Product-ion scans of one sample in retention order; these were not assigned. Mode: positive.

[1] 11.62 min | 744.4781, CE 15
416.8504 25
552.3318 25
697.9793 25
716.4367 30
716.4598 27
725.3343 28
729.4772 27
732.0580 26
736.7067 29
744.4702 100

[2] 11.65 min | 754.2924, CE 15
89.0608 75
394.9764 85
621.3863 73
705.3936 80
706.2757 72
726.6181 73
744.4811 78
746.2054 98
746.6711 100
750.8456 93

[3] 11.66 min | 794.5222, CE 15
89.0597 64
272.8421 45
399.7520 37
533.9372 40
686.5577 41
701.9344 69
764.0913 58
774.9637 41
776.2790 40
794.5182 100

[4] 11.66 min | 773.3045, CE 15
89.0603 47
599.3845 41
605.3765 54
709.6318 42
715.3641 44
721.6934 43
735.9643 73
751.6422 47
762.4877 67
773.3008 100

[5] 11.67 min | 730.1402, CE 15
279.1768 85
511.1054 96
515.8171 94
568.6944 96
672.0299 100
698.9464 86
702.4423 95
716.2025 96
717.2747 93
725.6359 87

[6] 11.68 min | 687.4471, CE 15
382.2250 56
416.2618 53
431.9374 60
539.3269 64
588.8475 55
624.2054 57
646.4155 57
676.6291 100
679.7581 54
685.8281 66

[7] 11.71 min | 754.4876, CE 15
357.2182 81
489.3082 100
640.2441 93
699.2686 92
700.4777 74
712.0028 79
718.6406 95
730.7289 79
737.8646 96
744.0526 81

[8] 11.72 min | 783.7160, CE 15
184.0754 78
733.9694 59
757.1398 58
759.9580 70
773.0972 100
781.3032 55
781.7156 69
781.7526 68
782.0875 56
782.1743 56

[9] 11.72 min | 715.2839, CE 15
403.2292 79
462.2638 76
537.6989 89
541.8381 89
548.0828 76
578.0166 91
612.3760 74
669.5778 89
704.1060 100
712.9431 76

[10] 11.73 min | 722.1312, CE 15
296.8609 78
549.3159 64
578.8823 69
598.5974 66
616.5529 64
643.4241 89
696.7168 100
696.8225 77
709.2591 74
709.4484 95

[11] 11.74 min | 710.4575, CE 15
451.8428 49
493.4749 100
521.3288 81
594.3622 79
687.2691 57
695.7687 59
697.4527 61
699.6188 60
700.7577 56
710.4587 83

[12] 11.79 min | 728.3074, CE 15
89.0586 81
596.8536 58
642.5460 59
679.9200 62
682.1092 59
686.1481 57
688.7235 76
699.4562 64
703.8099 100
719.4812 57

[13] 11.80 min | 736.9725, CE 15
556.3320 54
610.3830 63
657.4296 74
688.4250 48
706.2733 100
713.2631 46
723.4496 58
728.4508 58
730.8058 71
732.5483 53

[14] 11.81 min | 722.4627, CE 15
133.0862 85
292.8486 59
358.2151 70
645.3995 64
660.0629 86
704.8549 71
709.7243 72
712.8489 87
713.6136 61
719.2316 100

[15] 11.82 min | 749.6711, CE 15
534.8158 20
585.4579 36
681.4243 19
717.2436 17
734.4606 20
735.4487 22
739.9473 15
742.6967 15
744.8018 15
749.6724 100

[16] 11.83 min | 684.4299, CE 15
436.9348 41
614.0457 49
620.8908 58
633.2354 46
651.4066 77
668.2184 42
674.4225 45
674.9130 50
675.2632 49
684.4266 100

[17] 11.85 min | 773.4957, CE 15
89.0611 84
590.8163 48
665.4559 54
673.6332 54
733.7286 65
735.4788 73
748.3144 62
757.0298 53
764.7566 54
773.4849 100

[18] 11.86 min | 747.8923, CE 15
421.7519 65
446.0220 62
450.9001 65
511.3194 73
586.7003 59
715.0388 65
720.9595 77
721.4567 100
735.0612 60
737.7841 68

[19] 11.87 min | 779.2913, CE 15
500.9647 46
556.8307 39
634.5526 36
650.0896 34
690.4460 39
690.6774 42
740.6237 34
744.2137 56
777.7250 40
779.2967 100

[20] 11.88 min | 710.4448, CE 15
89.0591 90
367.7221 71
483.5064 100
560.1533 71
621.8664 71
681.7628 70
688.9223 75
689.4459 90
692.4280 70
710.4468 100

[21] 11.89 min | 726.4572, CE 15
447.0211 77
455.9539 64
602.1241 74
705.9333 86
706.9120 67
715.1359 70
716.1122 83
716.5035 59
726.4489 100
726.4645 100

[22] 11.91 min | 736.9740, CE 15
424.9210 64
449.0734 69
618.3943 98
625.3862 71
657.4260 72
699.8608 83
720.2026 66
728.5083 100
729.2988 75
736.9740 75

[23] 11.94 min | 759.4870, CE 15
184.0764 47
387.1285 21
466.2818 17
566.3481 18
638.8140 20
675.1769 24
726.6749 17
729.0571 21
750.2966 18
759.4843 100

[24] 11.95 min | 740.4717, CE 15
518.9751 23
545.2411 26
665.0956 33
683.4227 31
688.4237 26
689.9115 23
716.9415 29
722.5919 34
728.8679 26
740.4670 100

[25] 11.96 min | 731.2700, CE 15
622.6620 63
640.5324 100
679.0928 64
679.4406 86
690.2515 64
699.6183 63
701.6084 84
717.4349 70
720.2590 89
731.2778 66

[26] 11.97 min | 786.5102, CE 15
460.2922 52
587.8597 52
665.4433 48
712.7615 46
754.5511 47
755.6772 45
761.6658 42
775.4879 50
784.8611 77
784.9998 100

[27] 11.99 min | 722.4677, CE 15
459.1193 53
520.3290 66
674.1624 57
680.8240 57
681.2078 100
694.7643 57
697.6031 58
703.0564 54
711.7640 56
722.4676 60

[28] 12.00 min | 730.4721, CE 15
89.0608 48
481.2940 43
489.8060 48
535.0635 100
625.8102 45
638.6110 44
689.4458 51
699.4267 46
702.9462 51
719.8565 53

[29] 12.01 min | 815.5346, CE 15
287.8405 38
503.1440 58
680.4160 33
742.2106 33
746.4593 41
746.6094 33
784.4390 46
789.5066 39
803.1701 34
815.5342 100

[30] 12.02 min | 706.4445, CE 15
186.1237 82
503.7183 100
537.3657 72
559.5894 70
603.3665 65
607.6509 66
634.7564 82
648.2324 94
702.8302 68
706.4550 97

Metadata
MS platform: Waters SYNAPT G2-S
